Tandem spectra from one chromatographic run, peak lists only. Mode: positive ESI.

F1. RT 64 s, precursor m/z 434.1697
n	Ion m/z	INTENSITY
1	84.079	2
2	137.046	100
3	138.050	5
4	139.051	3
5	166.087	4
6	186.128	2
7	215.102	2
8	226.119	2
9	244.086	2
10	267.131	3
11	269.090	18
12	270.095	3
13	432.247	11

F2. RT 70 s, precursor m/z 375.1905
n	Ion m/z	INTENSITY
1	118.089	47
2	129.101	28
3	159.079	21
4	166.087	31
5	173.093	41
6	189.120	19
7	194.058	21
8	231.103	23
9	242.152	20
10	243.149	23
11	265.247	19
12	268.058	19
13	285.163	27
14	286.147	23
15	337.180	21
16	341.180	20
17	348.198	19
18	357.175	25
19	357.303	22
20	373.212	31
21	373.255	28
22	375.193	100

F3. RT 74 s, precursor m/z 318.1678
n	Ion m/z	INTENSITY
1	86.098	44
2	90.055	28
3	102.057	23
4	118.088	26
5	130.055	48
6	143.118	22
7	147.078	96
8	166.094	37
9	167.085	25
10	173.093	52
11	173.130	30
12	175.115	26
13	200.104	39
14	201.088	59
15	201.125	41
16	217.120	22
17	228.131	24
18	229.118	100
19	299.164	56
20	300.160	48
21	316.182	41
22	318.170	67

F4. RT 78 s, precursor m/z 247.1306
n	Ion m/z	INTENSITY
1	84.043	9
2	86.096	5
3	110.024	4
4	113.104	4
5	116.071	3
6	118.086	55
7	119.090	4
8	130.049	13
9	132.102	10
10	141.102	8
11	143.118	6
12	147.114	6
13	166.086	5
14	171.113	7
15	184.098	23
16	187.109	7
17	200.140	4
18	201.124	8
19	212.092	8
20	229.119	11
21	230.105	11
22	247.132	100

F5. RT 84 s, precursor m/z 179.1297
n	Ion m/z	INTENSITY
1	84.077	7
2	86.095	100
3	91.057	8
4	98.974	9
5	99.042	8
6	99.975	9
7	119.068	15
8	120.065	7
9	125.102	8
10	130.086	11
11	131.076	7
12	133.000	8
13	140.033	9
14	147.114	6
15	153.010	8
16	156.128	14
17	158.071	9
18	159.090	7
19	162.077	8
20	165.069	9
21	174.132	6
22	179.130	31

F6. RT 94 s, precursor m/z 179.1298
n	Ion m/z	INTENSITY
1	75.056	4
2	84.080	12
3	86.095	100
4	87.098	13
5	99.044	5
6	111.100	5
7	116.075	5
8	119.043	5
9	120.081	5
10	129.102	18
11	130.089	14
12	131.092	3
13	132.079	5
14	147.115	15
15	148.109	4
16	155.099	4
17	156.088	5
18	157.098	4
19	157.141	5
20	160.078	4
21	170.058	5
22	179.129	68

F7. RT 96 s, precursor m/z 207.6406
n	Ion m/z	INTENSITY
1	84.079	18
2	86.094	74
3	115.085	12
4	127.088	40
5	129.102	100
6	130.086	30
7	136.080	16
8	143.116	25
9	147.112	39
10	154.001	13
11	155.077	14
12	156.077	14
13	163.066	12
14	167.090	12
15	175.120	11
16	177.123	31
17	179.130	40
18	184.112	11
19	185.137	23
20	186.125	17
21	192.139	11
22	195.085	16

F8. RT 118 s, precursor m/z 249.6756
n	Ion m/z	INTENSITY
1	84.078	3
2	86.095	100
3	87.099	10
4	112.086	3
5	115.088	2
6	116.071	7
7	129.101	4
8	130.093	2
9	140.082	4
10	156.078	2
11	158.093	5
12	175.120	39
13	176.122	4
14	185.105	3
15	199.181	76
16	200.185	12
17	227.176	30
18	228.177	7
19	232.096	2
20	240.119	2

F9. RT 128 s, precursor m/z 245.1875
n	Ion m/z	INTENSITY
1	84.080	7
2	85.027	9
3	86.095	99
4	87.100	4
5	102.037	2
6	118.085	2
7	120.083	4
8	129.102	6
9	130.085	2
10	132.102	6
11	143.119	3
12	144.103	3
13	147.113	3
14	187.098	4
15	199.181	5
16	228.153	2
17	245.188	100

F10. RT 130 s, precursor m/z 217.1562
n	Ion m/z	INTENSITY
1	86.095	100
2	87.100	8
3	101.114	5
4	110.065	5
5	116.072	7
6	120.082	12
7	129.103	4
8	130.066	6
9	130.091	4
10	140.072	4
11	141.101	6
12	143.118	9
13	157.090	5
14	159.091	4
15	168.087	4
16	186.127	7
17	189.158	7
18	197.188	4
19	199.123	4
20	209.112	4
21	213.748	4
22	217.158	73

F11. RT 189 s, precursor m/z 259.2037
n	Ion m/z	INTENSITY
1	81.032	3
2	86.094	24
3	110.070	2
4	120.083	8
5	128.049	5
6	129.102	6
7	130.999	3
8	146.120	14
9	160.105	3
10	160.135	100
11	166.085	3
12	174.052	3
13	185.073	2
14	185.162	13
15	185.189	4
16	213.160	7
17	217.133	4
18	223.046	3
19	238.110	3
20	241.187	4
21	256.779	3
22	259.204	84

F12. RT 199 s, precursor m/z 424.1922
n	Ion m/z	INTENSITY
1	86.096	7
2	110.070	5
3	116.071	3
4	120.080	12
5	124.074	6
6	129.102	6
7	136.073	3
8	138.089	3
9	158.100	4
10	177.101	2
11	180.103	100
12	181.108	6
13	215.139	3
14	252.158	2
15	257.189	3
16	277.198	3
17	299.111	2
18	303.172	78
19	304.174	14
20	422.240	4
21	422.286	4
22	424.195	6

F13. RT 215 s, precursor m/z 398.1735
n	Ion m/z	INTENSITY
1	86.095	36
2	120.079	13
3	129.105	22
4	136.074	7
5	147.078	8
6	157.138	7
7	191.137	7
8	209.105	11
9	211.152	7
10	213.123	27
11	227.119	100
12	228.123	20
13	229.123	8
14	229.153	8
15	255.116	38
16	256.117	8
17	283.111	27
18	330.183	8
19	386.847	7
20	396.219	11
21	396.248	8
22	398.174	67

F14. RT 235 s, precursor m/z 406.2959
n	Ion m/z	INTENSITY
1	84.079	18
2	86.094	18
3	107.088	14
4	129.102	15
5	131.085	12
6	132.104	11
7	133.101	11
8	143.119	11
9	147.113	15
10	183.156	12
11	215.138	10
12	221.116	14
13	233.161	12
14	235.169	11
15	266.272	10
16	330.132	10
17	381.193	9
18	386.238	11
19	387.259	10
20	388.284	24
21	404.246	9
22	406.298	100

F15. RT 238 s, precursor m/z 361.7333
n	Ion m/z	INTENSITY
1	86.096	99
2	110.073	20
3	111.075	15
4	129.073	16
5	148.081	13
6	160.135	100
7	167.087	14
8	167.112	24
9	176.112	12
10	178.131	17
11	185.125	12
12	194.126	16
13	206.128	15
14	223.161	40
15	227.121	15
16	251.154	30
17	275.200	17
18	283.182	13
19	289.187	13
20	317.175	12
21	331.142	14
22	342.212	13

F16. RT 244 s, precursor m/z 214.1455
n	Ion m/z	INTENSITY
1	99.040	6
2	100.075	5
3	126.035	5
4	132.100	10
5	137.055	6
6	139.052	7
7	154.121	5
8	167.016	7
9	168.073	7
10	168.141	21
11	170.119	10
12	172.136	5
13	181.089	5
14	184.041	5
15	192.125	6
16	193.083	7
17	198.099	7
18	201.099	7
19	202.139	9
20	211.025	5
21	211.108	6
22	214.145	100

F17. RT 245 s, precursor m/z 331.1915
n	Ion m/z	INTENSITY
1	120.080	17
2	132.100	16
3	145.104	13
4	156.097	14
5	158.068	13
6	172.080	16
7	173.098	13
8	179.111	13
9	183.113	16
10	187.110	13
11	211.112	41
12	213.161	14
13	219.138	33
14	220.129	14
15	249.162	13
16	267.176	100
17	270.162	19
18	275.095	13
19	285.187	22
20	287.139	13
21	313.176	28
22	331.195	52

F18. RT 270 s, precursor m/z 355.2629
n	Ion m/z	INTENSITY
1	76.037	16
2	84.080	16
3	85.084	16
4	121.101	31
5	128.063	27
6	131.083	23
7	133.109	19
8	145.101	25
9	147.120	17
10	159.117	16
11	161.131	24
12	171.110	27
13	199.085	18
14	209.074	24
15	221.160	27
16	248.068	30
17	255.164	18
18	317.222	21
19	334.180	17
20	353.194	34
21	353.237	33
22	355.261	100

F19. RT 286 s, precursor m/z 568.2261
n	Ion m/z	INTENSITY
1	357.174	4
2	373.274	5
3	393.212	29
4	394.215	5
5	411.223	50
6	412.226	15
7	429.234	48
8	430.238	11
9	447.243	29
10	448.247	6
11	465.263	10
12	491.183	4
13	492.184	5
14	509.190	18
15	510.185	4
16	527.198	73
17	528.202	17
18	529.173	4
19	529.204	11
20	545.211	100
21	546.214	24
22	547.213	6

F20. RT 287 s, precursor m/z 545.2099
n	Ion m/z	INTENSITY
1	86.096	27
2	167.113	25
3	171.110	18
4	213.163	16
5	284.124	16
6	355.264	69
7	373.272	22
8	393.209	58
9	397.309	18
10	409.178	22
11	410.183	16
12	411.223	65
13	427.193	30
14	428.198	17
15	429.236	76
16	430.236	36
17	447.246	47
18	525.160	18
19	527.202	100
20	542.358	26
21	543.381	24
22	545.207	78

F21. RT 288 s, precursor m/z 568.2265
n	Ion m/z	INTENSITY
1	393.212	17
2	394.217	4
3	411.223	34
4	412.223	9
5	429.235	24
6	430.241	5
7	447.244	14
8	448.245	4
9	465.256	5
10	466.251	2
11	491.181	5
12	509.189	6
13	510.193	2
14	527.199	56
15	528.203	12
16	529.191	4
17	545.210	100
18	546.215	18
19	547.208	7
20	566.323	3
21	566.386	2

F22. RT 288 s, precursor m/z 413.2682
n	Ion m/z	INTENSITY
1	79.050	2
2	86.096	3
3	120.079	3
4	121.101	3
5	133.103	5
6	144.099	2
7	149.136	2
8	195.101	5
9	215.142	3
10	234.169	3
11	243.113	3
12	248.240	2
13	271.201	3
14	279.161	3
15	300.128	4
16	347.240	3
17	376.250	4
18	377.284	4
19	379.220	3
20	411.222	3
21	411.270	4
22	413.267	100

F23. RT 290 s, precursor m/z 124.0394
n	Ion m/z	INTENSITY
1	80.045	3
2	124.041	100

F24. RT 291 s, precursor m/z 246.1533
n	Ion m/z	INTENSITY
1	81.068	23
2	85.027	9
3	85.064	11
4	86.988	14
5	87.025	12
6	148.119	12
7	151.077	17
8	160.124	12
9	168.108	13
10	176.145	7
11	183.195	13
12	192.096	15
13	199.148	16
14	200.147	41
15	204.130	14
16	209.046	5
17	210.030	13
18	215.120	17
19	222.056	9
20	229.133	13
21	246.156	100

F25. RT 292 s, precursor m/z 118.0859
n	Ion m/z	INTENSITY
1	79.016	8
2	118.084	100

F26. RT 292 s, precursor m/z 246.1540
n	Ion m/z	INTENSITY
1	85.027	16
2	98.987	9
3	100.076	9
4	124.091	7
5	130.073	8
6	133.030	7
7	142.160	18
8	174.126	8
9	189.087	8
10	196.246	13
11	200.149	13
12	204.094	10
13	206.090	9
14	211.131	8
15	223.141	8
16	224.124	13
17	225.126	8
18	229.132	18
19	233.126	10
20	235.090	10
21	242.129	9
22	246.156	100

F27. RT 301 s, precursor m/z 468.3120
n	Ion m/z	INTENSITY
1	126.060	2
2	145.103	3
3	158.075	2
4	159.115	2
5	185.131	3
6	205.162	3
7	229.157	3
8	233.143	3
9	250.120	2
10	293.228	3
11	333.216	2
12	429.273	3
13	430.295	3
14	439.715	3
15	453.284	2
16	458.173	2
17	465.322	2
18	465.793	2
19	466.197	2
20	466.261	3
21	466.306	3
22	468.314	100

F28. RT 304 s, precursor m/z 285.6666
n	Ion m/z	INTENSITY
1	153.024	10
2	173.137	15
3	189.046	11
4	189.084	11
5	191.105	12
6	193.058	10
7	206.116	34
8	209.121	11
9	215.121	54
10	224.125	100
11	233.130	58
12	242.138	74
13	243.142	10
14	251.143	49
15	251.209	9
16	254.148	13
17	260.146	96
18	263.151	52
19	272.156	49
20	274.159	12
21	281.170	9
22	283.123	10

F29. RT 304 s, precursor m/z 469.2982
n	Ion m/z	INTENSITY
1	81.069	14
2	159.119	21
3	355.265	58
4	373.279	19
5	401.255	26
6	401.759	15
7	410.263	42
8	410.761	21
9	411.222	46
10	419.265	46
11	419.769	19
12	428.272	27
13	429.233	74
14	430.229	18
15	446.284	23
16	447.245	100
17	448.248	19
18	448.783	15
19	457.792	32
20	458.290	24
21	465.256	81
22	466.259	25

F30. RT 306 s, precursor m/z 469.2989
n	Ion m/z	INTENSITY
1	355.266	62
2	373.277	20
3	401.257	19
4	401.764	19
5	410.263	49
6	410.761	29
7	411.220	40
8	419.264	59
9	419.768	22
10	428.277	29
11	428.777	19
12	429.232	78
13	430.238	18
14	446.283	22
15	446.784	19
16	447.244	100
17	448.252	39
18	448.780	19
19	457.790	82
20	458.288	38
21	465.256	100
22	466.259	28

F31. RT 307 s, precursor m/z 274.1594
n	Ion m/z	INTENSITY
1	81.069	49
2	93.071	42
3	109.100	36
4	137.132	35
5	145.104	51
6	147.110	38
7	161.128	54
8	172.076	35
9	176.074	64
10	176.122	54
11	183.092	35
12	191.106	100
13	198.128	36
14	215.121	54
15	237.167	36
16	241.195	51
17	246.232	37
18	255.088	44
19	257.163	69
20	260.144	81
21	263.153	64
22	272.153	56

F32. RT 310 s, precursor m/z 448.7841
n	Ion m/z	INTENSITY
1	159.111	20
2	161.135	15
3	195.138	25
4	213.163	19
5	337.263	17
6	355.268	55
7	356.268	29
8	373.277	27
9	374.274	15
10	401.252	18
11	410.264	32
12	410.758	23
13	411.225	29
14	412.233	15
15	418.263	20
16	419.267	30
17	428.268	21
18	429.237	38
19	430.252	18
20	437.275	50
21	437.778	44
22	447.247	100

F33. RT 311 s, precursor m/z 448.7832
n	Ion m/z	INTENSITY
1	159.115	46
2	211.150	23
3	353.248	22
4	355.266	56
5	357.274	21
6	371.261	46
7	373.274	40
8	389.278	22
9	391.300	36
10	392.285	22
11	401.255	28
12	409.252	40
13	410.760	27
14	411.220	27
15	419.260	47
16	419.761	24
17	427.765	29
18	429.237	56
19	430.260	21
20	437.278	49
21	446.232	21
22	447.242	100

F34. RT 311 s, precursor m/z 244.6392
n	Ion m/z	INTENSITY
1	93.053	13
2	112.054	16
3	121.097	19
4	124.087	18
5	177.124	13
6	187.107	21
7	196.095	22
8	205.104	12
9	206.115	35
10	207.053	12
11	213.097	11
12	215.124	41
13	221.130	12
14	224.128	68
15	225.127	24
16	226.124	29
17	226.207	13
18	232.125	48
19	233.080	21
20	233.132	100
21	241.128	40
22	242.135	43

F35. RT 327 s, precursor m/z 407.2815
n	Ion m/z	INTENSITY
1	131.083	25
2	161.135	23
3	173.097	18
4	211.148	21
5	215.148	18
6	216.151	16
7	225.164	22
8	277.220	21
9	293.234	20
10	318.788	17
11	323.204	16
12	336.242	16
13	343.257	25
14	353.251	100
15	354.247	17
16	361.272	16
17	371.261	76
18	372.261	19
19	388.252	22
20	389.272	98
21	405.269	34
22	407.287	51

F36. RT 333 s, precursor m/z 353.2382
n	Ion m/z	INTENSITY
1	120.084	53
2	127.075	61
3	131.084	51
4	135.117	94
5	149.133	81
6	155.058	49
7	157.104	54
8	159.117	75
9	160.121	74
10	161.133	71
11	175.114	56
12	183.115	50
13	185.127	60
14	195.140	100
15	196.123	51
16	215.182	58
17	219.167	51
18	252.194	90
19	297.186	56
20	333.209	64
21	335.221	78
22	351.215	96

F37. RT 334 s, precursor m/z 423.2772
n	Ion m/z	INTENSITY
1	123.080	22
2	130.069	32
3	133.108	19
4	135.082	22
5	143.089	25
6	149.131	17
7	179.120	17
8	195.140	28
9	219.135	25
10	252.187	27
11	259.173	38
12	293.185	18
13	353.246	91
14	354.258	26
15	371.261	69
16	372.260	21
17	387.242	22
18	389.274	57
19	405.270	95
20	407.288	38
21	412.234	23
22	421.259	100

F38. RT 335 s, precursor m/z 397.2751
n	Ion m/z	INTENSITY
1	93.068	6
2	123.090	7
3	146.110	10
4	173.137	7
5	175.112	6
6	185.094	6
7	215.186	10
8	219.138	6
9	251.184	7
10	259.183	7
11	287.254	6
12	318.671	7
13	343.183	9
14	343.225	8
15	347.259	8
16	359.193	7
17	361.179	18
18	375.173	6
19	379.249	9
20	394.759	7
21	395.243	9
22	397.270	100

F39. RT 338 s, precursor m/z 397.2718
n	Ion m/z	INTENSITY
1	99.043	11
2	129.102	14
3	141.090	9
4	151.152	8
5	173.091	19
6	201.173	10
7	203.176	9
8	204.140	14
9	213.132	9
10	228.159	9
11	229.812	11
12	235.166	9
13	251.199	9
14	255.176	9
15	257.215	36
16	335.185	11
17	357.284	30
18	377.226	9
19	378.246	9
20	379.243	12
21	395.241	18
22	397.270	100

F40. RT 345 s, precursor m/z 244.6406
n	Ion m/z	INTENSITY
1	82.071	7
2	85.067	8
3	138.022	7
4	142.076	8
5	143.124	8
6	156.062	7
7	160.127	7
8	161.072	9
9	170.081	24
10	177.085	10
11	183.099	15
12	198.127	8
13	199.103	7
14	205.101	7
15	211.130	7
16	215.123	22
17	224.130	70
18	233.134	99
19	235.114	9
20	241.139	10
21	242.140	100
22	243.136	26

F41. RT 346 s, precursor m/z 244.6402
n	Ion m/z	INTENSITY
1	115.053	6
2	124.074	6
3	131.087	7
4	143.086	9
5	157.019	8
6	159.081	6
7	169.066	9
8	171.083	7
9	189.086	9
10	191.108	8
11	205.055	6
12	206.117	9
13	209.175	6
14	215.121	10
15	223.128	9
16	224.127	42
17	225.133	6
18	233.132	100
19	235.132	8
20	236.136	8
21	241.136	7
22	242.138	90

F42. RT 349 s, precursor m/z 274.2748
n	Ion m/z	INTENSITY
1	106.087	14
2	107.069	8
3	121.103	8
4	147.115	7
5	151.028	6
6	153.131	8
7	155.010	6
8	162.080	9
9	167.083	6
10	191.143	7
11	201.043	8
12	213.104	9
13	216.143	9
14	220.122	9
15	221.136	6
16	231.119	7
17	247.985	9
18	252.135	9
19	253.151	10
20	256.261	17
21	267.149	6
22	274.278	100

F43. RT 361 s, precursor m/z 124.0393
n	Ion m/z	INTENSITY
1	78.029	3
2	124.040	100

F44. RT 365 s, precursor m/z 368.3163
n	Ion m/z	INTENSITY
1	81.068	10
2	110.069	13
3	117.071	9
4	119.049	6
5	128.142	19
6	134.108	6
7	186.075	6
8	199.085	6
9	205.105	6
10	227.176	6
11	277.217	8
12	303.678	6
13	324.663	6
14	334.198	7
15	335.230	17
16	349.211	7
17	351.245	11
18	352.253	11
19	353.245	6
20	357.665	8
21	358.206	6
22	368.316	100

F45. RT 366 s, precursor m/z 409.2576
n	Ion m/z	INTENSITY
1	135.120	2
2	159.120	2
3	161.131	3
4	195.116	2
5	197.089	2
6	217.159	2
7	231.184	2
8	271.231	3
9	272.229	2
10	320.291	6
11	337.252	3
12	353.245	2
13	355.192	2
14	355.266	2
15	371.263	5
16	374.269	2
17	390.268	3
18	391.284	2
19	393.254	2
20	407.245	4
21	407.273	5
22	409.257	100

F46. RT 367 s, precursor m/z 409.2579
n	Ion m/z	INTENSITY
1	135.119	1
2	161.132	2
3	225.169	2
4	252.152	2
5	269.135	2
6	271.236	3
7	301.184	2
8	320.298	3
9	339.221	2
10	345.680	1
11	348.257	2
12	355.274	2
13	356.432	2
14	372.271	2
15	389.290	2
16	390.271	2
17	391.233	2
18	391.377	3
19	393.254	1
20	407.246	4
21	407.276	3
22	409.256	100

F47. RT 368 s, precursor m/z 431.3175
n	Ion m/z	INTENSITY
1	129.101	43
2	133.068	87
3	135.117	16
4	137.045	73
5	138.048	14
6	141.093	17
7	169.105	13
8	173.136	13
9	183.119	18
10	273.221	18
11	297.133	38
12	391.281	17
13	395.283	16
14	395.311	15
15	396.310	15
16	411.292	23
17	411.367	46
18	412.368	13
19	413.303	38
20	429.293	21
21	429.370	100
22	431.317	63

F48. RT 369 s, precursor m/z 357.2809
n	Ion m/z	INTENSITY
1	81.068	6
2	135.114	7
3	145.103	11
4	147.117	7
5	149.133	6
6	175.146	7
7	181.128	8
8	197.086	6
9	201.159	6
10	215.177	8
11	243.201	6
12	261.189	10
13	275.205	6
14	321.252	10
15	337.276	6
16	339.219	9
17	339.271	16
18	340.207	6
19	354.066	6
20	355.219	6
21	355.277	12
22	357.282	100

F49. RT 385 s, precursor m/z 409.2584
n	Ion m/z	INTENSITY
1	127.968	8
2	159.113	6
3	203.148	10
4	275.201	7
5	309.257	10
6	321.121	6
7	327.273	15
8	337.252	7
9	355.267	24
10	356.267	8
11	357.280	8
12	365.307	6
13	373.277	15
14	374.286	11
15	390.272	7
16	391.285	28
17	392.293	9
18	393.329	6
19	399.700	6
20	400.767	7
21	407.243	100
22	409.259	74

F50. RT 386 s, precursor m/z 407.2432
n	Ion m/z	INTENSITY
1	91.051	7
2	109.086	7
3	125.053	6
4	129.053	7
5	143.084	7
6	145.047	7
7	145.101	10
8	155.105	12
9	173.134	10
10	211.155	10
11	277.218	14
12	289.072	6
13	295.229	8
14	309.260	6
15	355.270	7
16	356.270	9
17	359.195	20
18	373.283	7
19	391.283	13
20	405.239	9
21	405.282	9
22	407.240	100

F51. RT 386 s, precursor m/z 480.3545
n	Ion m/z	INTENSITY
1	133.098	4
2	145.058	7
3	149.042	4
4	189.121	5
5	204.088	8
6	206.103	18
7	207.114	6
8	282.282	5
9	285.181	5
10	300.231	6
11	342.305	9
12	386.217	18
13	444.348	9
14	461.206	5
15	461.255	9
16	462.301	7
17	462.345	40
18	463.311	6
19	463.345	10
20	465.358	5
21	478.270	10
22	480.357	100

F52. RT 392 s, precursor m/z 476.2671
n	Ion m/z	INTENSITY
1	117.071	5
2	119.086	100
3	135.082	15
4	202.109	6
5	204.090	6
6	229.163	5
7	245.224	6
8	263.130	5
9	281.142	15
10	295.139	6
11	363.253	5
12	401.306	9
13	415.214	89
14	416.214	23
15	417.230	9
16	456.361	5
17	457.301	6
18	462.350	6
19	465.252	7
20	474.300	12
21	474.334	8
22	476.270	48

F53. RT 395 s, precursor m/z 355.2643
n	Ion m/z	INTENSITY
1	95.082	23
2	131.094	15
3	133.105	14
4	135.114	13
5	155.093	13
6	157.109	18
7	159.117	19
8	165.137	16
9	176.119	12
10	185.101	15
11	213.125	12
12	229.142	13
13	230.202	13
14	247.123	12
15	261.083	13
16	266.251	19
17	274.191	12
18	313.222	19
19	320.257	13
20	340.243	13
21	345.751	18
22	355.264	100

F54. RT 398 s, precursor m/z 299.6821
n	Ion m/z	INTENSITY
1	197.114	17
2	204.124	11
3	213.163	11
4	215.120	29
5	220.128	20
6	222.182	10
7	223.138	12
8	229.137	27
9	235.121	11
10	238.146	18
11	247.147	18
12	256.152	100
13	260.016	14
14	265.159	35
15	267.234	12
16	268.168	15
17	270.283	11
18	277.055	10
19	277.124	12
20	277.158	11
21	284.297	14
22	293.165	11

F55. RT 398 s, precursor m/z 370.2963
n	Ion m/z	INTENSITY
1	85.028	23
2	97.065	2
3	109.100	3
4	130.086	2
5	142.070	2
6	143.104	2
7	145.093	2
8	149.009	2
9	149.131	2
10	155.140	2
11	159.119	2
12	191.180	5
13	201.149	2
14	209.187	3
15	291.164	2
16	311.218	7
17	350.212	2
18	355.264	2
19	368.253	2
20	368.277	2
21	368.313	2
22	370.298	100

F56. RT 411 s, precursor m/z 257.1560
n	Ion m/z	INTENSITY
1	150.074	9
2	161.135	18
3	177.084	11
4	178.088	13
5	184.096	12
6	198.117	16
7	204.108	11
8	207.133	13
9	216.130	28
10	217.072	8
11	224.163	8
12	225.135	100
13	226.137	8
14	227.103	11
15	231.089	9
16	233.134	13
17	234.140	65
18	237.142	14
19	239.098	11
20	246.152	97
21	253.109	10
22	255.155	16

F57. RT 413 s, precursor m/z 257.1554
n	Ion m/z	INTENSITY
1	95.084	29
2	137.055	21
3	143.057	33
4	155.090	12
5	160.036	12
6	164.079	18
7	169.091	13
8	198.114	15
9	198.225	12
10	201.162	18
11	224.128	22
12	225.134	55
13	225.165	14
14	229.176	17
15	233.129	50
16	234.139	100
17	235.146	28
18	237.144	22
19	239.154	22
20	243.140	23
21	246.149	76
22	255.155	21

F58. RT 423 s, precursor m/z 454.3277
n	Ion m/z	INTENSITY
1	104.107	34
2	111.082	6
3	125.000	12
4	155.012	23
5	181.031	6
6	184.075	32
7	185.083	6
8	240.102	6
9	299.262	6
10	311.260	24
11	317.188	7
12	327.183	6
13	335.190	5
14	383.297	8
15	393.241	29
16	394.254	5
17	419.311	13
18	434.270	6
19	435.279	6
20	436.286	29
21	452.316	100
22	454.328	73

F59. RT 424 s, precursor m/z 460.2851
n	Ion m/z	INTENSITY
1	86.096	12
2	105.076	11
3	149.135	12
4	161.135	13
5	175.124	15
6	288.272	15
7	290.221	12
8	299.205	13
9	300.219	13
10	306.279	11
11	322.287	11
12	371.288	12
13	386.247	26
14	400.219	12
15	401.209	12
16	419.218	13
17	442.259	23
18	444.302	14
19	458.246	18
20	458.324	20
21	458.359	15
22	460.285	100

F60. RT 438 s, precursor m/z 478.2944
n	Ion m/z	INTENSITY
1	86.097	8
2	95.084	6
3	98.985	4
4	104.108	46
5	124.999	7
6	155.012	9
7	166.062	5
8	184.074	37
9	185.081	6
10	216.063	4
11	240.098	5
12	306.281	11
13	337.277	81
14	338.278	13
15	339.279	5
16	417.244	7
17	459.355	4
18	460.280	27
19	461.283	7
20	475.295	5
21	476.334	3
22	478.298	100

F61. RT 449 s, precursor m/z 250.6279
n	Ion m/z	INTENSITY
1	97.064	17
2	118.920	11
3	136.931	100
4	149.009	8
5	149.138	12
6	154.948	24
7	161.959	10
8	165.130	16
9	167.998	11
10	172.953	58
11	188.139	14
12	193.968	11
13	198.982	9
14	203.090	13
15	212.987	9
16	217.189	9
17	223.045	12
18	228.982	33
19	234.107	11
20	247.999	16
21	248.839	11
22	249.048	10

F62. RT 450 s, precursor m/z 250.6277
n	Ion m/z	INTENSITY
1	105.043	21
2	112.012	21
3	118.922	100
4	128.071	22
5	136.932	94
6	154.924	22
7	154.941	60
8	172.952	98
9	176.965	30
10	189.008	17
11	189.163	17
12	190.962	61
13	192.959	30
14	204.090	26
15	205.119	32
16	211.040	19
17	215.179	22
18	229.129	17
19	230.994	51
20	241.057	30
21	243.142	25
22	247.997	20

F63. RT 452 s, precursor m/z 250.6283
n	Ion m/z	INTENSITY
1	98.100	14
2	118.921	27
3	136.933	53
4	147.002	12
5	149.010	17
6	154.946	100
7	171.014	18
8	172.950	12
9	190.961	75
10	192.956	16
11	193.118	25
12	205.127	46
13	216.065	20
14	220.131	41

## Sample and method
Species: Mus musculus
Acquired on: maXis
Strain: C57Bl/6
Treatment: high-fat diet
Genotype: Iga knockout
Time: 11 months
Method: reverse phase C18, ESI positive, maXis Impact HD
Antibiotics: none
Health: obese no IgA
Extract: ethanol-water (9:1)
Material: feces
Title: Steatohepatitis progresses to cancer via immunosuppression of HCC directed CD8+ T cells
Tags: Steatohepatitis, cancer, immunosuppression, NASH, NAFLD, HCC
